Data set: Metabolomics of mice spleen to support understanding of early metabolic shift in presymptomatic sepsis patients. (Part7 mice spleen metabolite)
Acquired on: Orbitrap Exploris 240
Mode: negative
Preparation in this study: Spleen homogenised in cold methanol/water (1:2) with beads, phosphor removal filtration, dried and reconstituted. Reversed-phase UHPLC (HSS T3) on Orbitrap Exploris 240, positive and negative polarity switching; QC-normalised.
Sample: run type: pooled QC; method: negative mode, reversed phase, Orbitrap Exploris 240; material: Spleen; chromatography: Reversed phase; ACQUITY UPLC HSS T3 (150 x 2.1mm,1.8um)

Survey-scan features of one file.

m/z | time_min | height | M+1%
211.918 | 5.22 | 9.3e4 | -
522.269 | 5.22 | 7.8e4 | -
221.842 | 5.22 | 7.6e4 | -
207.837 | 5.22 | 6.7e4 | -
205.840 | 5.22 | 6.2e4 | -
308.125 | 5.23 | 4.0e5 | -
329.220 | 5.23 | 3.6e5 | 19
313.971 | 5.24 | 4.4e5 | -
402.113 | 5.24 | 4.3e5 | -
324.097 | 5.24 | 3.2e5 | -
287.034 | 5.24 | 2.8e5 | -
428.136 | 5.24 | 2.8e5 | -
286.026 | 5.24 | 2.5e5 | -
466.110 | 5.24 | 2.2e5 | -
288.120 | 5.24 | 1.9e5 | 12
277.005 | 5.24 | 1.7e5 | -
275.997 | 5.24 | 1.6e5 | -
312.982 | 5.24 | 1.5e5 | -
351.116 | 5.24 | 1.5e5 | -
143.119 | 5.24 | 1.1e5 | -
326.094 | 5.24 | 1.0e5 | -
303.078 | 5.24 | 1.0e5 | -
255.096 | 5.24 | 9.7e4 | -
314.979 | 5.24 | 8.9e4 | -
389.990 | 5.24 | 8.6e4 | -
432.964 | 5.24 | 8.2e4 | -
334.980 | 5.24 | 7.4e4 | -
315.968 | 5.24 | 7.0e4 | -
400.018 | 5.24 | 6.8e4 | -
330.036 | 5.24 | 6.6e4 | -
320.007 | 5.24 | 6.0e4 | -
355.235 | 5.24 | 5.8e4 | -
373.209 | 5.24 | 5.8e4 | -
289.034 | 5.24 | 5.7e4 | -
454.206 | 5.25 | 4.1e5 | -
412.020 | 5.25 | 3.9e5 | 14
302.066 | 5.25 | 3.4e5 | -
329.085 | 5.25 | 2.6e5 | -
371.071 | 5.25 | 2.0e5 | -
633.111 | 5.25 | 1.2e5 | -
449.215 | 5.25 | 1.1e5 | -
742.320 | 5.25 | 1.0e5 | -
366.014 | 5.25 | 1.0e5 | -
304.063 | 5.25 | 9.5e4 | -
257.078 | 5.25 | 9.4e4 | -
510.126 | 5.25 | 7.6e4 | -
401.991 | 5.25 | 7.1e4 | -
411.012 | 5.27 | 3.1e5 | -
334.077 | 5.27 | 1.4e5 | -
343.198 | 5.27 | 1.4e5 | -
400.983 | 5.27 | 1.4e5 | -
725.847 | 5.27 | 1.3e5 | 90
390.954 | 5.27 | 8.5e4 | -
392.951 | 5.27 | 6.8e4 | -
511.944 | 5.27 | 5.6e4 | -
362.042 | 5.28 | 1.2e5 | -
229.874 | 5.29 | 2.0e5 | -
127.870 | 5.29 | 1.5e5 | -
908.476 | 5.29 | 1.3e5 | 61
249.136 | 5.29 | 8.2e4 | -
396.026 | 5.30 | 2.3e5 | -
385.998 | 5.30 | 2.2e5 | -
375.969 | 5.30 | 2.2e5 | -
331.178 | 5.30 | 2.0e5 | -
217.866 | 5.30 | 1.7e5 | -
377.965 | 5.30 | 1.0e5 | -
326.830 | 5.30 | 8.3e4 | -
240.855 | 5.30 | 5.7e4 | -
344.183 | 5.31 | 3.9e5 | -
233.097 | 5.31 | 3.5e5 | -
659.302 | 5.31 | 2.2e5 | -
357.961 | 5.31 | 1.5e5 | -
321.985 | 5.31 | 1.1e5 | -
338.010 | 5.31 | 6.5e4 | -
305.036 | 5.32 | 4.9e5 | 11
342.002 | 5.32 | 4.9e5 | -
341.013 | 5.32 | 4.8e5 | 11
315.065 | 5.32 | 4.6e5 | -
701.351 | 5.32 | 3.4e5 | -
314.057 | 5.32 | 2.1e5 | -
460.995 | 5.32 | 1.6e5 | 26
331.109 | 5.32 | 1.6e5 | -
304.028 | 5.32 | 1.4e5 | -
356.068 | 5.32 | 1.2e5 | -
317.065 | 5.32 | 1.2e5 | -
358.067 | 5.32 | 1.1e5 | -
216.137 | 5.32 | 1.1e5 | -
365.135 | 5.32 | 1.1e5 | -
171.150 | 5.32 | 1.0e5 | -
373.040 | 5.32 | 9.3e4 | -
348.038 | 5.32 | 9.2e4 | -
450.967 | 5.32 | 9.0e4 | -
368.032 | 5.32 | 8.9e4 | -
558.271 | 5.32 | 8.8e4 | -
315.168 | 5.32 | 8.5e4 | -
349.119 | 5.32 | 8.3e4 | -
363.011 | 5.32 | 8.2e4 | -
364.019 | 5.32 | 8.0e4 | -
419.030 | 5.32 | 6.9e4 | -
359.230 | 5.32 | 6.9e4 | -
400.016 | 5.32 | 5.5e4 | -
329.133 | 5.33 | 1.2e5 | -
295.094 | 5.34 | 4.4e5 | 14
468.942 | 5.34 | 2.8e5 | -
613.136 | 5.34 | 2.7e5 | -
213.088 | 5.34 | 2.5e5 | -
649.113 | 5.34 | 2.3e5 | -
308.102 | 5.34 | 1.1e5 | -
397.061 | 5.34 | 1.1e5 | -
597.211 | 5.34 | 1.0e5 | -
332.146 | 5.34 | 8.3e4 | -
484.937 | 5.34 | 7.7e4 | -
459.997 | 5.34 | 7.4e4 | -
485.183 | 5.34 | 7.1e4 | -
386.118 | 5.34 | 7.1e4 | -
395.205 | 5.34 | 6.6e4 | -
408.174 | 5.34 | 5.8e4 | -
389.168 | 5.35 | 4.9e5 | 15
357.214 | 5.35 | 3.9e5 | -
444.002 | 5.35 | 3.4e5 | 18
469.950 | 5.35 | 2.4e5 | -
488.999 | 5.35 | 2.3e5 | -
277.083 | 5.35 | 2.0e5 | -
433.973 | 5.35 | 2.0e5 | -
478.970 | 5.35 | 2.0e5 | -
381.155 | 5.35 | 1.7e5 | -
290.118 | 5.35 | 1.5e5 | -
471.946 | 5.35 | 1.4e5 | -
485.005 | 5.35 | 1.3e5 | -
774.447 | 5.35 | 1.3e5 | 111
387.189 | 5.35 | 1.3e5 | -
589.932 | 5.35 | 1.3e5 | -
470.938 | 5.35 | 1.3e5 | -
316.152 | 5.35 | 1.2e5 | -
634.189 | 5.35 | 1.2e5 | -
131.035 | 5.35 | 1.1e5 | -
412.064 | 5.35 | 1.1e5 | -
459.171 | 5.35 | 1.1e5 | -
302.136 | 5.35 | 1.1e5 | -
460.045 | 5.35 | 9.6e4 | -
374.157 | 5.35 | 7.9e4 | -
299.919 | 5.35 | 7.5e4 | -
480.967 | 5.35 | 6.1e4 | -
511.989 | 5.35 | 5.9e4 | -
406.123 | 5.37 | 4.6e5 | -
780.402 | 5.37 | 3.2e5 | 41
437.053 | 5.37 | 3.0e5 | 21
532.264 | 5.37 | 2.9e5 | -
427.024 | 5.37 | 2.0e5 | -
392.055 | 5.37 | 1.8e5 | 21
578.270 | 5.37 | 1.8e5 | -
403.097 | 5.37 | 1.7e5 | -
355.126 | 5.37 | 1.1e5 | -
416.995 | 5.37 | 1.1e5 | -
568.241 | 5.37 | 1.0e5 | -
528.265 | 5.37 | 7.5e4 | -
382.026 | 5.37 | 7.4e4 | -
418.992 | 5.37 | 6.9e4 | -
418.002 | 5.37 | 6.9e4 | -
277.120 | 5.37 | 6.2e4 | -
538.239 | 5.38 | 4.5e5 | 18
387.225 | 5.38 | 9.9e4 | -
391.047 | 5.38 | 7.4e4 | -
312.095 | 5.39 | 4.4e5 | -
301.131 | 5.39 | 2.5e5 | -
302.066 | 5.39 | 2.3e5 | -
411.012 | 5.39 | 1.4e5 | -
400.983 | 5.39 | 1.1e5 | -
390.954 | 5.39 | 9.0e4 | -
304.063 | 5.39 | 7.5e4 | -
563.747 | 5.39 | 7.3e4 | 33
375.225 | 5.39 | 7.0e4 | -
92.920 | 5.39 | 6.7e4 | -
329.220 | 5.39 | 5.4e4 | -
346.162 | 5.40 | 2.0e5 | 13
515.247 | 5.40 | 1.5e5 | -
364.199 | 5.40 | 1.3e5 | -
138.907 | 5.40 | 1.0e5 | -
493.219 | 5.40 | 8.0e4 | -
149.887 | 5.40 | 7.6e4 | -
571.235 | 5.40 | 6.7e4 | -
520.238 | 5.40 | 6.5e4 | -
283.068 | 5.41 | 4.4e5 | -
136.910 | 5.41 | 2.8e5 | -
336.859 | 5.41 | 2.7e5 | 11
126.881 | 5.41 | 2.6e5 | -
180.900 | 5.41 | 2.5e5 | -
217.866 | 5.41 | 2.3e5 | -
170.871 | 5.41 | 2.3e5 | -
239.903 | 5.41 | 2.0e5 | -
128.878 | 5.41 | 1.7e5 | -
180.973 | 5.41 | 1.4e5 | -
172.868 | 5.41 | 1.4e5 | -
197.902 | 5.41 | 1.3e5 | -
177.957 | 5.41 | 1.3e5 | -
326.830 | 5.41 | 1.3e5 | -
819.428 | 5.41 | 1.2e5 | -
256.955 | 5.41 | 1.2e5 | -
307.856 | 5.41 | 1.2e5 | -
185.845 | 5.41 | 9.6e4 | -
